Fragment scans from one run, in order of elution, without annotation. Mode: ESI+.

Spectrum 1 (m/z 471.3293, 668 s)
picco 119.080: 167
picco 135.001: 107
picco 168.135: 170
picco 172.860: 199
picco 175.033: 150
picco 211.032: 101
picco 240.149: 98
picco 370.151: 199
picco 428.270: 86
picco 429.274: 187
picco 429.328: 86
picco 469.387: 245
picco 469.505: 107
picco 471.330: 1000

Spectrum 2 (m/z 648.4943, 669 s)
picco 80.950: 208
picco 110.108: 254
picco 125.118: 223
picco 164.057: 220
picco 243.228: 199
picco 265.253: 336
picco 266.256: 193
picco 271.238: 205
picco 285.240: 275
picco 299.256: 1000
picco 299.304: 205
picco 311.191: 199
picco 350.244: 327
picco 439.303: 211

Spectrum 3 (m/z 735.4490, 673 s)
picco 164.007: 233
picco 185.112: 149
picco 195.000: 243
picco 204.140: 159
picco 213.069: 139
picco 216.990: 141
picco 413.202: 171
picco 478.219: 165
picco 494.315: 151
picco 497.281: 461
picco 597.483: 155
picco 732.488: 212
picco 733.495: 163
picco 735.447: 1000

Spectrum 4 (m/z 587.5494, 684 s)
picco 89.060: 78
picco 135.003: 137
picco 158.964: 68
picco 193.087: 69
picco 210.045: 65
picco 215.065: 71
picco 223.091: 63
picco 252.885: 71
picco 319.000: 70
picco 382.866: 65
picco 387.225: 68
picco 472.067: 73
picco 559.780: 65
picco 587.548: 1000

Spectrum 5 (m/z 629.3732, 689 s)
picco 85.097: 167
picco 176.060: 129
picco 176.083: 138
picco 291.187: 149
picco 293.212: 135
picco 299.010: 135
picco 313.189: 167
picco 327.081: 135
picco 349.228: 126
picco 359.033: 140
picco 578.974: 138
picco 585.389: 133
picco 591.449: 126
picco 629.375: 1000

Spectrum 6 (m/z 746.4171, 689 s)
picco 145.086: 178
picco 146.116: 151
picco 195.003: 214
picco 207.993: 210
picco 485.239: 174
picco 497.284: 151
picco 669.398: 208
picco 681.490: 170
picco 702.399: 1000
picco 703.404: 796
picco 704.412: 291
picco 743.447: 388
picco 744.474: 206
picco 746.414: 268

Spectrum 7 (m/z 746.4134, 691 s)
picco 497.272: 123
picco 668.372: 132
picco 670.405: 158
picco 680.420: 128
picco 681.484: 162
picco 692.447: 110
picco 702.402: 1000
picco 703.407: 265
picco 704.399: 165
picco 743.430: 246
picco 744.442: 113
picco 744.489: 129
picco 744.840: 107
picco 746.417: 119

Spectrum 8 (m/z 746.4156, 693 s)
picco 193.089: 186
picco 208.009: 193
picco 439.228: 168
picco 669.396: 234
picco 670.417: 402
picco 681.491: 224
picco 683.426: 221
picco 702.402: 1000
picco 703.402: 695
picco 704.398: 239
picco 709.376: 221
picco 743.442: 282
picco 744.448: 356
picco 744.488: 211

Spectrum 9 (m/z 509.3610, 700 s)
picco 111.113: 120
picco 132.989: 127
picco 135.007: 216
picco 170.956: 120
picco 256.260: 184
picco 274.273: 135
picco 287.176: 188
picco 311.302: 127
picco 329.880: 125
picco 374.361: 120
picco 460.501: 139
picco 469.352: 116
picco 469.384: 116
picco 509.364: 1000

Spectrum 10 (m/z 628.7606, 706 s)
picco 87.045: 81
picco 157.122: 95
picco 190.905: 90
picco 209.084: 89
picco 215.141: 106
picco 349.259: 82
picco 382.083: 81
picco 474.316: 147
picco 524.842: 82
picco 530.373: 370
picco 559.443: 85
picco 586.438: 1000
picco 587.440: 258
picco 625.922: 94

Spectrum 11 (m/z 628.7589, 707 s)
picco 117.091: 73
picco 200.122: 51
picco 226.953: 62
picco 350.895: 49
picco 474.315: 54
picco 530.375: 372
picco 531.385: 148
picco 561.323: 45
picco 586.439: 1000
picco 586.543: 43
picco 587.441: 295
picco 626.410: 79
picco 626.717: 47
picco 628.752: 126

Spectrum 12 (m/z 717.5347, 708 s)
picco 130.156: 135
picco 167.978: 151
picco 195.004: 109
picco 273.188: 101
picco 339.285: 135
picco 474.315: 497
picco 475.312: 129
picco 530.377: 869
picco 531.379: 410
picco 532.374: 118
picco 576.494: 118
picco 586.441: 1000
picco 587.443: 563
picco 588.450: 205

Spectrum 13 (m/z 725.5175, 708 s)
picco 88.046: 153
picco 117.093: 230
picco 121.897: 153
picco 137.123: 162
picco 164.008: 230
picco 203.131: 227
picco 229.139: 178
picco 470.283: 234
picco 497.308: 191
picco 530.374: 203
picco 685.437: 529
picco 686.438: 385
picco 723.454: 182
picco 725.520: 1000

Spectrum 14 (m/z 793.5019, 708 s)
picco 207.130: 136
picco 359.859: 132
picco 390.248: 138
picco 394.240: 152
picco 428.258: 132
picco 510.365: 132
picco 549.882: 136
picco 551.334: 163
picco 602.272: 165
picco 707.507: 180
picco 725.521: 1000
picco 725.622: 180
picco 726.520: 859
picco 727.530: 308

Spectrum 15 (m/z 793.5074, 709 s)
picco 99.093: 82
picco 144.076: 92
picco 200.956: 89
picco 211.203: 100
picco 226.963: 102
picco 316.720: 93
picco 378.290: 84
picco 607.394: 127
picco 725.521: 1000
picco 726.528: 607
picco 727.529: 151
picco 728.508: 84
picco 791.568: 96
picco 793.496: 285

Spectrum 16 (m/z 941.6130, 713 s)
picco 185.077: 167
picco 216.937: 138
picco 326.187: 120
picco 437.184: 143
picco 476.299: 107
picco 484.801: 125
picco 523.315: 112
picco 705.492: 112
picco 708.438: 125
picco 711.906: 130
picco 733.484: 133
picco 927.545: 109
picco 937.823: 112
picco 941.617: 1000

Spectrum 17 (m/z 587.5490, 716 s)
picco 101.057: 127
picco 158.961: 120
picco 226.951: 118
picco 241.068: 108
picco 260.934: 123
picco 302.040: 142
picco 418.250: 233
picco 419.251: 116
picco 474.313: 370
picco 530.376: 351
picco 560.443: 111
picco 585.367: 118
picco 585.539: 252
picco 587.551: 1000

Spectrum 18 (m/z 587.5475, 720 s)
picco 176.068: 114
picco 273.193: 124
picco 297.064: 112
picco 304.168: 109
picco 418.252: 127
picco 459.322: 104
picco 474.308: 164
picco 475.322: 132
picco 529.445: 116
picco 531.380: 166
picco 565.914: 112
picco 566.377: 102
picco 585.514: 151
picco 587.546: 1000

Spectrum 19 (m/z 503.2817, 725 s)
picco 90.978: 121
picco 135.006: 138
picco 160.030: 125
picco 190.041: 125
picco 213.026: 100
picco 217.075: 110
picco 219.999: 95
picco 301.135: 102
picco 324.946: 102
picco 400.251: 102
picco 423.788: 104
picco 457.274: 108
picco 501.342: 125
picco 503.282: 1000

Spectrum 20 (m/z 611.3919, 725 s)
picco 162.082: 105
picco 176.066: 99
picco 270.970: 104
picco 282.280: 92
picco 353.794: 91
picco 378.183: 91
picco 399.018: 100
picco 537.569: 110
picco 565.560: 111
picco 602.846: 102
picco 608.526: 132
picco 609.323: 135
picco 609.414: 1000
picco 611.389: 212

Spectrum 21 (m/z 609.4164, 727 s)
picco 86.096: 73
picco 123.121: 61
picco 176.068: 53
picco 243.190: 58
picco 270.974: 108
picco 282.286: 69
picco 283.267: 59
picco 344.339: 53
picco 354.326: 64
picco 441.232: 60
picco 479.282: 56
picco 480.269: 56
picco 600.131: 59
picco 609.419: 1000

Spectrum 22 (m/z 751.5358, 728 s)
picco 87.040: 197
picco 107.974: 209
picco 135.001: 203
picco 142.949: 197
picco 315.898: 206
picco 350.218: 197
picco 462.921: 197
picco 497.298: 261
picco 531.315: 219
picco 635.953: 237
picco 680.413: 382
picco 747.484: 360
picco 748.492: 400
picco 751.534: 1000

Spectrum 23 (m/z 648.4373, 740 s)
picco 87.045: 537
picco 117.093: 335
picco 200.119: 625
picco 215.147: 428
picco 248.159: 749
picco 273.193: 325
picco 299.261: 640
picco 350.249: 394
picco 364.250: 315
picco 507.478: 473
picco 562.874: 389
picco 577.474: 803
picco 645.452: 433
picco 648.435: 1000

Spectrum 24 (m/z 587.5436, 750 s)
picco 98.103: 74
picco 120.138: 86
picco 158.959: 84
picco 176.063: 84
picco 262.869: 74
picco 281.292: 74
picco 418.235: 83
picco 559.410: 103
picco 581.497: 78
picco 584.895: 77
picco 585.431: 97
picco 585.464: 146
picco 585.531: 101
picco 587.546: 1000

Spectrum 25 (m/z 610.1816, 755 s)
picco 147.065: 193
picco 149.042: 195
picco 167.055: 207
picco 221.079: 294
picco 239.093: 430
picco 281.051: 265
picco 285.009: 553
picco 299.061: 245
picco 300.061: 175
picco 355.069: 1000
picco 356.066: 337
picco 357.069: 193
picco 400.983: 228
picco 418.992: 234

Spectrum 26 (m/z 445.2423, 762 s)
picco 128.954: 101
picco 174.012: 105
picco 263.232: 144
picco 286.344: 115
picco 299.796: 101
picco 303.698: 135
picco 341.185: 117
picco 343.167: 105
picco 353.251: 111
picco 399.229: 195
picco 401.210: 109
picco 428.435: 109
picco 443.316: 150
picco 445.240: 1000

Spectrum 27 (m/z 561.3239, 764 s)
picco 179.006: 226
picco 215.063: 161
picco 257.095: 167
picco 327.338: 161
picco 345.416: 143
picco 357.292: 149
picco 373.229: 205
picco 378.277: 146
picco 515.320: 280
picco 517.309: 229
picco 525.324: 146
picco 559.378: 622
picco 559.510: 536
picco 561.327: 1000

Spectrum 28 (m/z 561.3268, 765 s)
picco 106.006: 127
picco 139.076: 86
picco 221.045: 115
picco 299.156: 106
picco 347.123: 125
picco 399.234: 117
picco 457.290: 88
picco 458.288: 106
picco 464.339: 127
picco 508.374: 94
picco 516.329: 182
picco 559.384: 382
picco 559.507: 164
picco 561.321: 1000

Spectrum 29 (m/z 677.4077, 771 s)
picco 95.084: 179
picco 115.077: 157
picco 120.082: 150
picco 125.020: 164
picco 163.014: 136
picco 323.292: 133
picco 325.271: 212
picco 418.273: 157
picco 533.494: 202
picco 537.478: 243
picco 538.396: 260
picco 538.488: 243
picco 631.400: 176
picco 677.407: 1000

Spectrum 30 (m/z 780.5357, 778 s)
picco 117.147: 74
picco 118.086: 257
picco 200.121: 126
picco 261.166: 88
picco 399.241: 83
picco 495.266: 135
picco 551.331: 277
picco 552.333: 154
picco 607.394: 558
picco 608.391: 177
picco 663.453: 1000
picco 664.456: 458
picco 665.457: 149
picco 709.430: 79

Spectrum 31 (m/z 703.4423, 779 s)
picco 195.005: 159
picco 226.016: 176
picco 299.254: 159
picco 311.260: 159
picco 495.264: 259
picco 537.499: 208
picco 539.593: 140
picco 551.329: 300
picco 559.463: 205
picco 594.416: 174
picco 607.389: 505
picco 663.454: 329
picco 700.504: 142
picco 701.411: 1000

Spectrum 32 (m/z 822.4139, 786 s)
picco 158.100: 147
picco 159.104: 140
picco 163.096: 133
picco 165.117: 223
picco 392.386: 149
picco 530.439: 151
picco 618.972: 138
picco 645.038: 131
picco 685.436: 1000
picco 685.593: 147
picco 686.435: 840
picco 686.498: 142
picco 687.436: 462
picco 687.544: 131

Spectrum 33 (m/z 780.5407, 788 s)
picco 109.105: 332
picco 208.001: 769
picco 229.145: 328
picco 422.255: 436
picco 475.284: 413
picco 495.268: 549
picco 551.330: 680
picco 551.401: 278
picco 552.328: 278
picco 607.388: 992
picco 608.396: 850
picco 663.453: 1000
picco 664.457: 579
picco 718.476: 274

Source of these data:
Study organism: Homo sapiens
Mass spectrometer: maXis
Preparation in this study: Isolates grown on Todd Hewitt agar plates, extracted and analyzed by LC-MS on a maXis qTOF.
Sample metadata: material: clinical isolate from cystic fibrosis patient; medium: Todd Hewitt agar
Dataset: CF Strains Todd Hewitt Agar
